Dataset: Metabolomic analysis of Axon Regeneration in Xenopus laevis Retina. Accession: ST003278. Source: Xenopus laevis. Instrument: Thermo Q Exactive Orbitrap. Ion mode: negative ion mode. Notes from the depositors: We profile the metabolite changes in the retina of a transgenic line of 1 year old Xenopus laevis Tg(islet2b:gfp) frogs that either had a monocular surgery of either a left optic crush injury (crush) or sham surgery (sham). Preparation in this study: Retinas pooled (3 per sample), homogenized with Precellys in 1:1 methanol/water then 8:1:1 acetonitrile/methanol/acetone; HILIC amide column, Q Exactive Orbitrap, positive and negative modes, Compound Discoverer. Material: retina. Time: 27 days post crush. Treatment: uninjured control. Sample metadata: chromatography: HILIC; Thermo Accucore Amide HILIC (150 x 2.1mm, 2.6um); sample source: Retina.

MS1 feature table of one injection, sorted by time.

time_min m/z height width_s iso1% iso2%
3.76 230.986 4.7e3 28 - -
3.76 87.712 4.6e3 8 - -
3.76 190.997 3.7e3 23 - -
3.76 82.952 3.5e3 20 - -
3.76 243.796 3.4e3 14 - -
3.76 91.876 3.1e3 13 - -
3.76 197.836 2.5e3 27 - -
3.76 83.974 2.4e3 4 - -
3.78 107.993 3.7e4 7 - -
3.78 92.927 1.3e4 16 - -
3.78 196.946 1.2e4 10 - -
3.78 170.944 8.4e3 8 - -
3.78 107.985 8.1e3 13 - -
3.78 332.922 6.0e3 7 - -
3.78 161.875 6.0e3 30 - -
3.78 216.877 5.1e3 22 - -
3.78 789.409 3.2e3 16 - -
3.83 128.959 5.4e4 5 - -
3.83 170.870 5.4e4 9 - -
3.83 441.681 5.3e4 9 - -
3.83 439.684 5.1e4 5 - -
3.83 166.832 4.6e4 9 - -
3.83 189.931 3.8e4 5 - -
3.83 248.961 3.5e4 13 - -
3.83 178.977 2.9e4 31 - -
3.83 443.678 2.8e4 5 - -
3.83 135.970 2.6e4 10 - -
3.83 191.855 2.6e4 9 - -
3.83 139.001 2.6e4 9 - -
3.83 437.688 2.1e4 9 - -
3.83 241.758 2.0e4 14 - -
3.83 159.844 1.9e4 9 - -
3.83 309.958 1.9e4 5 - -
3.83 146.938 1.9e4 5 - -
3.83 129.975 1.8e4 8 - -
3.83 105.959 1.8e4 7 - -
3.83 169.873 1.7e4 9 - -
3.83 185.865 1.6e4 5 - -
3.83 172.091 1.6e4 15 - -
3.83 243.755 1.5e4 9 - -
3.83 316.948 1.5e4 14 - -
3.83 467.716 1.4e4 13 - -
3.83 218.817 1.2e4 19 - -
3.83 220.814 1.2e4 19 - -
3.83 214.880 1.2e4 10 - -
3.83 177.844 1.0e4 9 - -
3.83 384.936 9.6e3 13 - -
3.83 181.899 9.5e3 16 - -
3.83 180.812 8.2e3 14 - -
3.83 119.946 8.0e3 14 - -
3.83 337.081 6.1e3 4 - -
3.83 245.752 6.1e3 13 - -
3.83 215.868 6.0e3 8 - -
3.83 150.941 5.6e3 16 - -
3.83 238.858 5.2e3 23 - -
3.83 468.078 4.7e3 14 - -
3.83 504.711 4.5e3 7 - -
3.83 415.647 4.4e3 17 - -
3.83 98.948 4.2e3 21 - -
3.83 408.179 4.2e3 25 - -
3.83 184.886 4.1e3 23 - -
3.83 194.915 3.9e3 22 - -
3.83 432.582 3.6e3 15 - -
3.83 210.071 3.1e3 21 - -
3.85 172.867 3.3e4 5 - -
3.85 259.816 3.0e4 8 - -
3.85 178.815 3.0e4 9 - -
3.85 469.713 1.8e4 8 - -
3.85 445.676 1.3e4 12 - -
3.85 293.089 1.1e4 10 - -
3.85 471.710 1.0e4 8 - -
3.85 204.944 9.7e3 5 - -
3.85 208.826 9.7e3 8 - -
3.85 192.928 9.6e3 9 - -
3.85 257.047 9.2e3 12 - -
3.85 249.099 9.0e3 10 - -
3.85 321.103 8.5e3 9 - -
3.85 203.844 8.0e3 14 - -
3.85 172.092 7.1e3 13 - -
3.85 518.074 6.8e3 6 - -
3.85 181.838 6.7e3 7 - -
3.85 211.805 6.4e3 13 - -
3.85 506.708 5.5e3 9 - -
3.85 297.869 5.2e3 6 - -
3.85 789.370 4.7e3 17 - -
3.85 300.093 4.7e3 13 - -
3.85 87.712 4.5e3 7 - -
3.85 454.677 4.4e3 16 - -
3.85 131.035 4.1e3 8 - -
3.85 100.903 4.0e3 7 - -
3.85 456.674 3.8e3 21 - -
3.85 220.100 3.8e3 9 - -
3.85 163.907 3.7e3 9 - -
3.85 135.912 3.5e3 10 - -
3.85 240.855 3.5e3 8 - -
3.85 450.683 3.0e3 14 - -
3.85 124.954 2.7e3 17 - -
3.85 231.984 2.5e3 10 - -
3.87 225.897 6.0e3 29 - -
3.87 87.715 3.0e3 9 - -
3.89 91.004 1.7e4 5 - -
3.89 118.930 1.0e4 12 - -
3.89 108.901 9.5e3 10 - -
3.89 465.719 7.5e3 8 - -
3.89 265.851 6.2e3 16 - -
3.89 258.819 6.1e3 18 - -
3.89 199.811 5.5e3 13 - -
3.89 308.964 4.9e3 14 - -
3.89 197.816 4.1e3 13 - -
3.89 247.890 4.1e3 26 - -
3.89 146.965 3.9e3 21 - -
3.89 84.957 3.5e3 19 - -
3.89 395.176 3.2e3 15 - -
3.92 180.972 5.7e4 4 - -
3.92 180.899 5.1e4 4 - -
3.92 93.007 3.6e4 6 - -
3.92 219.855 3.5e4 4 - -
3.92 221.852 3.3e4 8 - -
3.92 197.803 3.1e4 23 - -
3.92 102.956 2.9e4 4 - -
3.92 148.006 2.6e4 8 - -
3.92 195.806 2.3e4 13 - -
3.92 195.807 2.2e4 9 - -
3.92 182.896 1.8e4 9 - -
3.92 159.878 1.2e4 8 - -
3.92 223.849 1.2e4 9 - -
3.92 171.870 1.1e4 9 - -
3.92 174.955 1.0e4 9 - -
3.92 104.953 9.7e3 12 - -
3.92 161.849 9.0e3 12 - -
3.92 163.846 8.2e3 9 - -
3.92 248.887 7.8e3 8 - -
3.92 192.051 7.5e3 7 - -
3.92 211.830 7.3e3 8 - -
3.92 174.864 6.8e3 25 - -
3.92 256.822 6.6e3 8 - -
3.92 159.859 6.5e3 14 - -
3.92 210.823 6.3e3 19 - -
3.92 143.864 6.0e3 8 - -
3.92 213.802 5.4e3 13 - -
3.92 182.022 4.8e3 20 - -
3.92 452.680 4.7e3 13 - -
3.92 172.941 4.6e3 18 - -
3.92 164.839 4.6e3 10 - -
3.92 132.871 4.5e3 8 - -
3.92 171.831 4.0e3 5 - -
3.92 309.067 3.9e3 10 - -
3.92 288.088 3.4e3 6 - -
3.92 148.906 3.2e3 5 - -
3.94 173.084 2.2e4 16 - -
3.94 172.084 1.4e4 17 - -
3.94 309.102 3.1e3 21 - -
3.96 90.994 2.3e3 14 - -
3.99 82.971 5.5e4 5 - -
3.99 180.972 4.9e4 4 - -
3.99 248.960 3.3e4 4 - -
3.99 221.852 3.2e4 4 - -
3.99 219.855 3.2e4 4 - -
3.99 197.813 2.7e4 7 - -
3.99 135.970 2.1e4 12 - -
3.99 146.938 1.9e4 4 - -
3.99 159.844 1.7e4 4 - -
3.99 316.948 1.6e4 4 - -
3.99 102.956 1.6e4 4 - -
3.99 223.849 1.1e4 5 - -
3.99 126.880 1.1e4 8 - -
3.99 141.867 1.0e4 10 - -
3.99 157.862 9.7e3 4 - -
3.99 156.056 9.6e3 4 - -
3.99 128.877 6.8e3 4 - -
3.99 135.912 4.6e3 7 - -
3.99 197.779 3.8e3 10 - -
3.99 87.713 2.8e3 24 - -
3.99 183.920 2.6e3 13 - -
4.01 267.748 3.6e3 10 - -
4.01 789.401 3.5e3 15 - -
4.01 230.986 3.1e3 13 - -
4.01 162.865 2.3e3 25 - -
4.01 194.855 2.2e3 18 - -
4.06 82.971 4.3e4 12 - -
4.06 186.103 3.6e4 12 - -
4.06 194.988 2.7e4 20 6 -
4.06 125.899 2.5e4 10 - -
4.06 159.869 2.3e4 6 - -
4.06 142.896 1.7e4 18 - -
4.06 105.959 1.7e4 13 - -
4.06 156.056 7.2e3 4 - -
4.06 208.059 2.9e3 20 - -
4.06 228.798 2.6e3 25 - -
4.06 233.827 2.5e3 14 - -
4.08 68.994 2.5e4 8 - -
4.08 171.831 3.3e3 12 - -
4.08 231.829 2.7e3 14 - -
4.08 214.832 2.3e3 8 - -
4.08 212.834 2.2e3 9 - -
4.09 189.892 2.3e3 14 - -
4.11 138.859 5.6e4 4 - -
4.11 224.803 1.4e4 6 - -
4.11 197.813 1.2e4 5 - -
4.11 172.092 8.7e3 8 - -
4.11 132.870 7.9e3 4 - -
4.11 121.003 5.3e3 22 - -
4.11 180.878 3.2e3 8 - -
4.13 162.982 5.5e4 12 - -
4.13 789.357 2.8e3 8 - -
4.13 438.243 2.7e3 15 - -
4.18 189.931 2.6e4 10 - -
4.18 197.803 2.2e4 24 - -
4.18 105.018 9.9e3 4 - -
4.18 102.956 7.4e3 8 - -
4.18 180.813 5.1e3 7 - -
4.18 90.009 3.0e3 12 - -
4.18 164.832 2.4e3 5 - -
4.18 536.065 2.3e3 16 - -
4.18 160.845 2.2e3 9 - -
4.22 82.971 4.7e4 8 - -
4.22 128.959 2.2e4 7 - -
4.22 93.007 1.6e4 5 - -
4.22 104.953 6.0e3 7 - -
4.23 138.859 5.2e4 4 - -
4.23 189.931 2.7e4 5 - -
4.23 248.961 1.2e4 6 - -
4.23 146.938 9.3e3 4 - -
4.25 68.994 2.2e4 15 - -
4.25 144.991 1.8e4 12 - -
4.25 178.977 1.4e4 14 - -
4.25 135.970 1.4e4 13 - -
4.25 224.803 1.2e4 9 - -
4.25 391.189 7.6e3 4 - -
4.25 132.869 7.5e3 13 - -
4.25 312.731 4.4e3 5 - -
4.25 164.004 3.9e3 16 - -
4.27 87.714 3.1e3 13 - -
4.27 180.812 2.9e3 14 - -
4.27 254.012 2.5e3 7 - -
4.27 267.748 2.3e3 8 - -
4.32 161.841 5.3e4 8 - -
4.32 180.972 5.3e4 7 - -
4.32 255.822 4.1e4 8 - -
4.32 170.870 4.1e4 8 - -
4.32 180.899 3.7e4 5 - -
4.32 163.839 3.3e4 8 - -
4.32 179.902 3.1e4 7 - -
4.32 174.955 2.9e4 7 - -
4.32 248.960 2.8e4 7 - -
4.32 172.867 2.6e4 8 - -
4.32 219.855 2.4e4 7 - -
4.32 221.852 2.4e4 5 - -
4.32 159.844 2.4e4 8 - -
4.32 316.948 1.6e4 12 - -
4.32 191.854 1.6e4 8 - -
4.32 171.870 1.5e4 8 - -
4.32 146.938 1.2e4 8 - -
4.32 195.806 1.1e4 24 - -
4.32 107.993 1.0e4 6 - -
4.32 126.880 9.8e3 8 - -
4.32 145.941 9.5e3 8 - -
4.32 177.844 8.8e3 8 - -
4.32 204.944 8.5e3 8 - -
4.32 129.975 7.9e3 7 - -
4.32 160.838 7.8e3 7 - -
4.32 159.878 7.6e3 8 - -
4.32 264.935 7.2e3 12 - -
4.32 162.834 6.8e3 5 - -
4.32 196.946 6.6e3 14 - -
4.32 223.849 6.1e3 7 - -
4.32 157.862 5.9e3 14 - -
4.32 118.930 5.8e3 20 - -
4.32 170.943 5.8e3 7 - -
4.32 128.877 5.6e3 7 - -
4.32 135.912 5.5e3 8 - -
4.32 148.949 5.4e3 7 - -
4.32 203.947 5.3e3 7 - -
4.32 238.932 4.7e3 14 - -
4.32 199.809 4.1e3 14 - -
4.32 186.864 4.0e3 17 - -
4.32 242.943 3.7e3 13 - -
4.32 188.933 3.6e3 7 - -
4.32 194.924 3.3e3 31 - -
4.32 150.941 3.2e3 19 - -
4.32 182.899 2.8e3 25 - -
4.32 335.862 2.8e3 13 - -
4.32 160.975 2.5e3 17 - -
4.32 195.818 2.2e3 12 - -
4.32 87.712 2.2e3 21 - -
4.34 82.971 3.8e4 4 - -
4.34 169.873 2.1e4 7 - -
4.34 158.978 1.7e4 7 - -
4.34 195.806 1.2e4 13 - -
4.34 102.956 1.2e4 5 - -
4.34 182.896 1.0e4 8 - -
4.34 181.899 9.0e3 8 - -
4.34 153.991 7.4e3 13 - -
4.34 199.799 6.3e3 15 - -
4.34 257.919 5.5e3 8 - -
4.34 188.861 4.3e3 8 - -
4.34 92.927 4.2e3 7 - -
4.34 247.890 4.1e3 8 - -
4.34 332.922 3.7e3 20 - -
4.34 96.959 3.3e3 7 - -
4.34 125.883 2.8e3 25 - -
4.34 87.711 2.7e3 13 - -
4.34 204.791 2.6e3 18 - -
4.36 199.800 6.5e3 13 - -
4.36 195.804 5.1e3 17 - -
4.36 197.814 3.5e3 12 - -
4.36 87.714 2.8e3 7 - -
4.37 158.846 4.8e4 7 - -
4.37 186.103 1.2e4 4 - -
4.37 195.816 5.1e3 15 - -
4.37 195.817 2.7e3 8 - -
4.37 171.831 2.4e3 6 - -
4.39 384.936 6.5e3 8 - -
4.41 162.835 1.0e4 18 - -
4.46 155.873 4.4e4 6 - -
4.46 196.811 3.2e4 14 - -
4.46 82.971 2.2e4 5 - -
4.46 158.978 1.1e4 10 - -
4.46 191.854 1.0e4 12 - -
4.46 137.008 5.6e3 6 - -
4.46 162.835 5.2e3 13 - -
4.46 237.861 4.8e3 4 - -
4.46 159.869 4.2e3 5 - -
4.46 170.832 4.1e3 14 - -
4.46 211.830 3.6e3 15 - -
4.46 161.875 3.0e3 22 - -
4.46 240.855 2.6e3 8 - -
4.51 187.860 5.3e4 6 - -
4.51 190.928 3.9e4 6 - -
4.51 179.902 2.7e4 7 - -
4.51 172.867 2.5e4 15 - -
4.51 182.896 9.0e3 6 - -
4.51 223.849 7.1e3 9 - -
4.51 267.848 4.0e3 16 - -
4.51 108.901 3.3e3 22 - -
4.51 184.886 2.9e3 17 - -
4.51 138.906 2.2e3 16 - -
4.53 180.972 3.3e4 5 - -
4.53 180.899 2.9e4 6 - -
4.53 219.855 2.2e4 14 - -
4.53 221.852 2.1e4 9 - -
4.53 248.960 2.1e4 5 - -
4.53 171.870 1.3e4 10 - -
4.53 146.938 1.1e4 6 - -
4.53 316.948 9.8e3 5 - -
4.53 384.936 5.2e3 5 - -
4.53 238.931 4.3e3 12 - -
4.53 119.946 4.2e3 24 - -
4.53 173.867 3.2e3 17 - -
4.53 208.934 2.5e3 10 - -
4.57 126.880 9.2e3 10 - -
4.57 162.842 6.1e3 6 - -
4.57 161.849 5.2e3 13 - -
4.57 454.676 3.1e3 10 - -
4.57 125.872 3.0e3 13 - -
4.57 456.674 2.8e3 17 - -
4.57 168.875 2.7e3 9 - -
4.57 219.845 2.6e3 18 - -
4.57 315.804 2.6e3 10 - -
4.57 473.706 2.3e3 20 - -
4.58 467.716 6.6e3 8 - -
4.58 256.822 3.3e3 12 - -
4.58 253.827 2.9e3 13 - -
4.62 257.819 5.0e4 10 - -
4.62 159.844 3.3e4 10 - -
4.62 259.816 1.6e4 12 - -
4.62 265.851 7.4e3 17 - -
4.62 445.675 6.6e3 8 - -
4.62 102.956 6.5e3 13 - -
4.62 203.844 5.6e3 20 - -
4.62 163.846 5.0e3 17 - -
4.62 92.927 4.2e3 4 - -
4.62 258.819 3.4e3 13 - -
4.62 261.813 2.4e3 13 - -
4.62 418.605 2.3e3 9 - -
4.62 420.602 2.3e3 5 - -
4.62 154.898 2.3e3 23 - -
4.64 441.681 2.2e4 9 - -
4.64 439.684 2.1e4 9 - -
4.64 443.678 1.4e4 7 - -
4.64 166.833 1.1e4 5 - -
4.64 437.687 9.4e3 8 - -
4.64 469.712 8.7e3 9 - -
4.64 413.650 7.4e3 9 - -
4.64 411.653 6.2e3 9 - -
4.64 471.710 5.6e3 7 - -
4.64 415.647 4.6e3 10 - -
4.64 465.719 3.1e3 12 - -
4.64 417.644 3.0e3 8 - -
4.64 162.842 2.9e3 4 - -
4.65 190.928 2.2e4 3 - -
4.76 132.867 2.5e4 4 - -
4.76 193.815 2.1e4 7 - -
4.78 82.971 2.4e4 4 - -
4.79 158.990 1.5e4 13 - -
4.81 257.819 4.1e4 4 - -
4.81 159.844 3.6e4 4 - -
4.81 132.867 3.4e4 5 - -
4.81 190.928 2.4e4 4 - -
4.81 180.899 2.3e4 4 - -
